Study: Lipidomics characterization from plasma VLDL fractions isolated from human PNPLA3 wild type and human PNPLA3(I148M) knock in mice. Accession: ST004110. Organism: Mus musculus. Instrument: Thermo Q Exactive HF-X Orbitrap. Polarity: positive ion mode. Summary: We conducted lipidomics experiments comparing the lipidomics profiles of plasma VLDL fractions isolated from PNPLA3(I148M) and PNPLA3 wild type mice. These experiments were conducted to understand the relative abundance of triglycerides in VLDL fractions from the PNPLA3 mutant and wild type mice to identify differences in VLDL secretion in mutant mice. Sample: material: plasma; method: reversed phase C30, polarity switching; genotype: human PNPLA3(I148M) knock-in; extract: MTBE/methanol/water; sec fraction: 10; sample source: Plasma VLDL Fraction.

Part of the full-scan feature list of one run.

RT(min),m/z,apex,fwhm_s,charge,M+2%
10.97,293.2087,9.8e4,21,-,-
10.97,295.1513,9.8e4,8,-,-
10.98,356.2851,1.2e5,44,-,-
11.00,421.3518,1.1e5,221,-,-
11.03,222.1348,1.2e5,287,-,-
11.04,494.4763,2.8e5,227,-,-
11.04,700.2349,1.1e5,6,-,-
11.05,265.2387,1.4e5,126,-,-
11.07,925.2718,2.4e5,6,1,61
11.07,223.0700,9.9e4,92,-,-
11.08,924.2707,2.5e5,8,-,-
11.08,335.2554,9.9e4,45,-,-
11.11,331.2089,1.0e5,4,-,-
11.13,264.1811,1.1e5,26,-,-
11.16,746.6635,1.0e5,7,-,-
11.19,671.6086,1.4e5,26,-,-
11.19,746.6768,1.2e5,18,-,-
11.19,296.2072,9.5e4,14,-,-
11.20,328.2846,1.1e5,12,-,-
11.20,414.2698,1.0e5,63,-,-
11.22,271.1765,1.1e5,83,-,-
11.23,487.3607,1.3e5,38,-,-
11.23,429.3187,1.1e5,128,-,-
11.23,333.2397,1.1e5,142,-,-
11.23,346.0557,1.0e5,8,-,-
11.23,204.1343,9.8e4,53,-,-
11.25,248.1241,1.3e5,369,-,-
11.25,207.1493,1.1e5,13,-,-
11.28,321.2037,9.6e4,6,-,-
11.29,256.0869,1.0e5,24,-,-
11.29,251.2230,9.4e4,65,-,-
11.32,544.4577,1.3e5,6,-,-
11.35,265.0907,9.5e4,51,-,-
11.38,610.5772,1.3e5,8,-,-
11.38,337.1980,1.1e5,7,-,-
11.41,747.5662,1.1e5,40,-,-
11.44,364.3053,1.2e5,367,-,-
11.50,263.1866,1.1e5,31,-,-
11.50,746.6741,9.8e4,8,-,-
11.51,265.0907,1.0e5,27,-,-
11.51,487.3610,9.5e4,13,-,-
11.53,257.1721,1.5e5,221,-,-
11.53,307.1881,9.4e4,19,-,-
11.54,339.2139,1.2e5,179,-,-
11.57,213.1095,2.4e5,400,-,-
11.57,216.1456,1.3e5,276,-,-
11.58,540.5358,1.7e5,40,-,-
11.58,231.1591,1.4e5,232,-,-
11.58,356.2853,1.1e5,51,-,-
11.58,216.1594,9.9e4,26,-,-
11.58,378.3210,9.8e4,27,-,-
11.58,220.9346,9.8e4,41,-,-
11.60,283.2128,1.2e5,243,-,-
11.61,222.1713,9.9e4,11,-,-
11.66,226.0992,1.2e5,222,-,-
11.66,245.1361,9.7e4,19,-,-
11.67,313.1167,1.1e5,60,-,-
11.69,266.1476,1.1e5,80,-,-
11.72,309.2033,1.4e5,276,-,-
11.72,339.3733,1.1e5,204,-,-
11.73,323.1456,1.1e5,173,-,-
11.75,270.1558,1.1e5,106,-,-
11.76,508.5819,1.1e5,10,-,-
11.76,262.2375,1.0e5,13,-,-
11.76,240.1705,9.6e4,58,-,-
11.78,356.9092,1.3e5,117,-,-
11.78,279.1063,1.2e5,234,-,-
11.79,204.1239,1.0e5,31,-,-
11.82,746.6758,1.0e5,14,-,-
11.84,331.2089,1.0e5,31,-,-
11.85,276.1067,1.8e5,212,-,-
11.85,689.5245,1.0e5,71,-,-
11.87,228.1456,1.3e5,108,-,-
11.87,341.1570,9.7e4,23,-,-
11.88,550.5392,1.3e5,83,-,-
11.88,226.0121,9.8e4,15,-,-
11.89,385.2926,1.2e5,113,-,-
11.92,457.2772,1.6e5,231,-,-
11.92,264.1810,1.1e5,27,-,-
11.92,287.1827,9.6e4,62,-,-
11.94,290.2337,1.5e5,197,-,-
11.94,293.2087,1.4e5,68,-,-
11.94,542.4266,1.3e5,196,-,-
11.94,338.2173,1.2e5,65,-,-
11.94,343.2244,1.1e5,19,-,-
11.95,294.2276,1.3e5,294,-,-
11.97,224.1500,1.5e5,66,-,-
11.97,310.2351,1.2e5,298,-,-
11.97,211.1441,1.1e5,49,-,-
11.97,227.1006,1.1e5,111,-,-
11.97,295.2491,1.0e5,134,-,-
11.97,254.1691,9.6e4,5,-,-
11.98,297.2034,1.6e5,117,-,-
11.98,287.1465,1.2e5,332,-,-
11.98,295.2243,1.1e5,183,-,-
12.00,265.1658,1.6e5,112,-,-
12.00,340.3322,9.8e4,40,-,-
12.01,772.6934,1.3e5,17,-,-
12.01,266.1965,1.3e5,231,-,-
12.01,280.1760,1.3e5,339,-,-
12.01,381.3404,1.2e5,95,-,-
12.01,307.2489,1.1e5,165,-,-
12.01,685.6805,1.0e5,6,-,-
12.01,546.2853,9.6e4,6,-,-
12.01,801.7286,9.5e4,4,-,-
12.03,704.6598,3.6e5,22,-,-
12.03,341.2661,2.4e5,260,-,-
12.03,215.1755,1.1e5,112,-,-
12.03,429.3187,1.0e5,11,-,-
12.03,347.0580,1.0e5,19,-,-
12.04,255.0749,1.4e5,75,-,-
12.04,323.2189,1.2e5,268,-,-
12.04,378.3206,1.0e5,16,-,-
12.06,746.6976,2.4e5,27,-,-
12.06,265.0906,1.1e5,10,-,-
12.07,755.6775,2.9e5,29,-,-
12.07,700.6360,2.7e5,26,-,-
12.07,758.6776,2.4e5,27,-,-
12.07,669.6207,1.9e5,26,-,-
12.07,283.1875,1.3e5,237,-,-
12.08,508.5820,3.8e5,7,1,-
12.08,306.0312,1.3e5,13,-,-
12.08,673.5290,1.1e5,19,-,-
12.08,218.1080,1.1e5,43,-,-
12.08,307.0314,9.4e4,8,-,-
12.10,248.1352,1.6e5,181,-,-
12.10,280.0967,1.1e5,161,-,-
12.11,301.1619,1.5e5,248,-,-
12.11,496.3850,1.2e5,70,-,-
12.11,291.2535,1.2e5,252,-,-
12.11,211.1440,1.1e5,7,-,-
12.13,204.1595,1.4e5,332,-,-
12.13,476.3067,1.0e5,71,-,-
12.14,706.5939,2.0e5,35,-,-
12.14,385.2925,1.3e5,6,-,-
12.14,238.1659,1.0e5,24,-,-
12.16,313.1167,9.9e4,4,-,-
12.17,343.2241,9.5e4,7,-,-
12.19,744.7013,2.9e5,18,-,-
12.19,210.1603,1.6e5,244,-,-
12.19,279.1814,1.6e5,147,-,-
12.19,294.9388,1.4e5,154,-,-
12.19,211.0927,1.4e5,136,-,-
12.20,703.5749,2.8e5,11,-,-
12.20,547.3994,2.1e5,6,-,-
12.20,800.7257,2.0e5,28,-,-
12.20,663.6402,2.0e5,24,-,-
12.20,787.7093,1.8e5,20,-,-
12.20,268.1762,1.6e5,223,-,-
12.20,839.7928,1.6e5,22,-,-
12.20,756.6808,1.4e5,17,-,-
12.20,277.0691,1.4e5,13,-,-
12.20,407.3351,1.2e5,6,-,-
12.20,209.1649,1.2e5,103,-,-
12.20,645.4982,1.0e5,6,-,-
12.22,753.7193,3.9e5,25,1,-
12.22,522.5079,3.2e5,220,-,-
12.22,207.0853,1.8e5,216,-,-
12.22,283.2128,1.4e5,54,-,-
12.22,724.7053,1.3e5,14,-,-
12.22,258.1560,1.2e5,13,-,-
12.22,339.2138,1.0e5,7,-,-
12.22,339.0515,9.8e4,8,-,-
12.23,339.3452,3.2e5,9,-,-
12.23,567.4921,2.2e5,63,-,-
12.23,268.1397,2.1e5,218,-,-
12.23,229.1658,2.0e5,400,-,-
12.23,272.1550,1.9e5,124,-,-
12.23,750.7222,1.8e5,22,-,-
12.23,252.1447,1.8e5,213,-,-
12.23,384.3257,1.3e5,18,-,-
12.23,452.3582,1.3e5,242,-,-
12.23,353.2295,1.2e5,5,-,-
12.23,327.2017,1.2e5,16,-,-
12.23,295.2129,1.0e5,6,-,-
12.25,755.5567,3.8e5,7,1,-
12.25,331.1123,2.7e5,17,-,-
12.25,556.5301,2.7e5,11,1,-
12.25,265.0906,2.3e5,12,-,-
12.25,268.1019,2.3e5,10,-,-
12.25,381.2974,2.1e5,6,-,-
12.25,266.1726,1.8e5,21,-,-
12.25,517.2566,1.8e5,17,-,-
12.25,323.1453,1.7e5,27,-,-
12.25,201.1598,1.7e5,148,-,-
12.25,228.1456,1.5e5,61,-,-
12.25,214.0500,1.5e5,13,-,-
12.25,408.3321,1.5e5,50,-,-
12.25,546.2855,1.5e5,12,-,-
12.25,551.2408,1.4e5,11,-,-
12.25,220.9345,1.3e5,14,-,-
12.25,512.3011,1.3e5,59,-,-
12.25,265.2386,1.2e5,11,-,-
12.26,546.4885,3.3e5,7,-,-
12.26,237.0959,3.2e5,9,-,-
12.26,757.6208,3.2e5,4,2,-
12.26,388.8004,3.1e5,7,2,-
12.26,281.1219,3.0e5,10,-,-
12.26,279.1063,3.0e5,8,-,-
12.26,381.1492,2.4e5,11,-,-
12.26,223.0699,2.0e5,21,-,-
12.26,723.7084,1.9e5,16,-,-
12.26,674.6197,1.9e5,11,-,-
12.26,241.0696,1.8e5,33,-,-
12.26,282.1172,1.7e5,6,-,-
12.26,239.1043,1.5e5,11,-,-
12.26,421.3520,1.5e5,78,-,-
12.26,302.2336,1.5e5,183,-,-
12.26,605.5981,1.4e5,11,-,-
12.26,281.1721,1.3e5,324,-,-
12.26,337.1603,1.2e5,6,-,-
12.26,664.6435,1.1e5,14,-,-
12.27,998.2897,3.8e5,5,1,71
12.27,339.1386,2.9e5,10,-,-
12.27,275.1230,2.7e5,12,-,-
12.27,375.3890,2.3e5,3,-,-
12.27,265.0033,2.3e5,16,-,-
12.27,231.1200,1.9e5,61,-,-
12.27,685.6937,1.8e5,22,-,-
12.27,668.6658,1.8e5,9,-,-
12.27,832.5845,1.8e5,4,-,-
12.27,244.1404,1.8e5,28,-,-
12.27,311.1825,1.6e5,295,-,-
12.27,226.1298,1.5e5,113,-,-
12.27,240.1082,1.5e5,9,-,-
12.27,717.6138,1.5e5,248,-,-
12.27,333.2397,1.5e5,56,-,-
12.27,506.5130,1.4e5,34,-,-
12.27,367.1706,1.4e5,8,-,-
12.27,414.2696,1.3e5,13,-,-
12.27,287.1825,1.3e5,13,-,-
12.27,256.0869,1.2e5,15,-,-
12.27,830.7096,1.2e5,6,-,-
12.27,720.5167,1.1e5,4,-,-
12.29,393.4219,2.6e5,7,-,-
12.29,243.1564,2.2e5,71,-,-
12.29,288.9219,2.2e5,187,-,-
12.29,647.6458,2.0e5,9,-,-
12.29,999.8682,1.9e5,9,-,-
12.29,443.1830,1.8e5,58,-,-
12.29,455.3771,1.7e5,15,-,-
12.29,213.1710,1.5e5,54,-,-
12.29,280.0967,1.5e5,5,-,-
12.29,309.1305,1.3e5,172,-,-
12.29,311.1444,1.3e5,11,-,-
12.30,720.6359,2.5e5,3,-,-
12.30,353.1545,2.4e5,16,-,-
12.30,203.1391,2.2e5,102,-,-
12.30,339.1775,2.1e5,163,-,-
12.30,265.1268,1.9e5,11,-,-
12.30,799.7225,1.7e5,16,-,-
12.30,269.1607,1.6e5,198,-,-
12.30,708.6465,1.4e5,3,-,-
12.30,365.1924,1.2e5,55,-,-
12.30,217.1198,1.1e5,21,-,-
12.32,376.3186,3.3e5,29,-,-
12.32,749.7243,1.9e5,18,-,-
12.32,249.1707,1.5e5,261,-,-
12.32,549.4816,1.4e5,78,-,-
12.32,254.1609,1.4e5,259,-,-
12.32,266.1473,1.2e5,27,-,-
12.32,390.2979,1.2e5,9,-,-
12.32,409.2550,1.1e5,14,-,-
12.32,204.1239,1.0e5,17,-,-
12.33,369.3503,2.6e5,4,-,-
12.33,785.6880,1.7e5,9,-,-
12.33,251.1253,1.4e5,61,-,-
12.33,203.1504,1.4e5,200,-,-
12.33,736.6341,1.2e5,7,-,-
12.35,798.7195,3.6e5,9,-,-
12.35,725.6883,3.4e5,10,-,-
12.35,860.7646,3.3e5,21,-,-
12.35,786.6841,2.1e5,12,-,-
12.35,244.1656,2.0e5,88,-,-
12.35,533.5409,1.7e5,60,-,-
12.35,346.3332,1.6e5,4,-,-
12.35,295.2242,1.6e5,38,-,-
12.35,293.1721,1.5e5,97,-,-
12.35,756.6798,1.4e5,5,-,-
12.35,313.1166,1.3e5,35,-,-
12.35,595.5233,1.3e5,62,-,-
12.36,769.6916,3.8e5,28,-,-
12.36,761.6874,1.9e5,8,-,-
12.36,289.1620,1.7e5,220,-,-
12.36,751.6321,1.7e5,17,-,-
12.36,393.3376,1.6e5,22,-,-
12.36,875.7560,1.5e5,8,-,-
12.36,215.1755,1.3e5,38,-,-
12.36,707.6441,1.2e5,7,-,-
12.36,231.1350,1.1e5,21,-,-
12.36,503.4931,1.0e5,7,-,-
12.38,814.7147,3.0e5,17,1,-
12.38,786.5250,2.2e5,7,-,-
12.38,344.1760,2.1e5,66,-,-
12.38,318.3002,1.4e5,23,-,-
12.38,218.1081,1.3e5,13,-,-
12.38,222.1348,1.2e5,34,-,-
12.38,392.2878,1.2e5,48,-,-
12.38,233.1536,1.2e5,46,-,-
12.38,307.2489,1.2e5,48,-,-
12.38,673.5287,9.5e4,7,-,-
12.39,315.1224,1.5e5,46,-,-
12.39,287.1465,1.4e5,52,-,-
12.41,739.5953,3.2e5,13,1,-
12.41,258.1561,1.3e5,21,-,-
12.41,476.3067,1.2e5,28,-,-
12.41,240.1809,1.2e5,41,-,-
12.41,293.2087,9.8e4,27,-,-
12.42,350.2980,2.0e5,165,-,-
12.42,268.1761,1.8e5,48,-,-
12.42,226.1298,1.6e5,50,-,-
12.42,629.5033,1.1e5,43,-,-
12.44,231.1592,1.3e5,46,-,-
12.44,245.1361,9.5e4,17,-,-
12.45,327.3005,9.6e4,8,-,-
12.47,239.0801,1.2e5,49,-,-
12.47,229.1047,1.2e5,22,-,-
12.47,345.0472,1.1e5,17,-,-
12.48,408.3322,1.2e5,44,-,-
12.48,240.1898,1.1e5,19,-,-
12.48,414.2697,1.1e5,16,-,-
12.48,340.3323,1.0e5,8,-,-
12.48,776.5728,1.0e5,6,-,-
12.48,321.2037,9.7e4,20,-,-
12.48,328.2846,9.5e4,20,-,-
12.50,341.1932,1.7e5,272,-,-
12.50,274.2013,1.4e5,46,-,-
12.50,323.2189,1.4e5,36,-,-
12.50,294.2276,1.1e5,22,-,-
12.50,331.2090,1.0e5,11,-,-
12.51,478.4815,1.0e5,23,-,-
12.53,339.3735,1.0e5,24,-,-
12.54,288.9218,1.9e5,44,-,-
12.54,254.1691,9.9e4,12,-,-
12.56,291.2536,9.9e4,20,-,-
12.56,267.1929,9.9e4,8,-,-
12.59,496.3851,1.0e5,26,-,-
12.59,271.1764,1.0e5,20,-,-
12.60,369.2977,1.5e5,48,-,-
12.62,717.6139,1.2e5,33,-,-
12.62,343.2243,1.1e5,19,-,-
12.63,272.1548,1.7e5,48,-,-
12.63,235.1185,1.1e5,10,-,-
12.63,219.0859,9.8e4,16,-,-
12.65,353.9361,1.3e5,41,-,-
12.65,356.2853,1.2e5,28,-,-
12.65,208.1332,1.2e5,35,-,-
12.65,746.6762,1.1e5,19,-,-
12.66,808.5853,2.0e5,11,-,-
12.66,319.0336,1.0e5,9,-,-
12.71,280.0966,1.1e5,18,-,-
12.71,243.0194,1.1e5,5,-,-
12.71,335.2190,1.0e5,16,-,-
12.72,393.3390,2.1e5,7,-,-
12.72,294.9388,1.3e5,36,-,-
12.72,275.2774,1.2e5,41,-,-
12.74,226.0121,1.7e5,22,-,-
12.74,256.0869,1.6e5,43,-,-
12.74,465.3965,1.2e5,11,-,-
12.74,370.3314,1.1e5,8,-,-
12.75,563.5337,1.9e5,80,-,-
12.75,542.4268,1.2e5,22,-,-
12.75,263.1866,1.1e5,21,-,-
12.75,364.3053,1.1e5,23,-,-
12.75,381.3403,1.0e5,14,-,-
12.76,651.5671,2.4e5,23,1,-
12.76,255.1815,2.1e5,341,-,-
12.76,425.2872,1.7e5,46,-,-
12.76,226.0992,1.3e5,44,-,-
12.76,266.1966,1.3e5,29,-,-
12.76,475.4626,1.3e5,14,-,-
12.76,281.1600,1.1e5,22,-,-
12.76,378.3212,1.0e5,10,-,-
12.76,706.5941,1.0e5,16,-,-
12.76,267.1929,9.8e4,13,-,-
12.81,214.0499,1.0e5,22,-,-
12.82,252.1809,1.6e5,48,-,-
12.82,294.2276,1.2e5,6,-,-
12.84,466.4046,2.2e5,42,-,-
12.84,235.1300,1.9e5,276,-,-
12.84,202.1381,1.7e5,296,-,-
12.84,240.1530,1.4e5,41,-,-
12.84,227.1006,1.0e5,6,-,-
12.85,224.1501,1.3e5,43,-,-
12.85,251.2230,1.0e5,24,-,-
12.87,645.4980,1.1e5,31,-,-
12.87,204.1240,9.7e4,25,-,-
12.88,778.5549,1.3e5,14,-,-
12.88,702.4137,1.3e5,17,-,-
12.88,311.2557,1.2e5,31,-,-
12.88,506.5129,1.2e5,29,-,-
12.88,246.1204,1.0e5,5,-,-
12.88,318.3003,9.5e4,10,-,-
12.90,343.0448,1.4e5,51,-,-
12.91,393.3390,1.8e5,21,-,-
12.91,725.5200,1.8e5,19,-,-
12.91,290.2337,1.5e5,49,-,-
12.91,241.0697,1.0e5,34,-,-
12.93,727.4658,3.7e5,25,-,-
12.93,285.2981,1.2e5,34,-,-
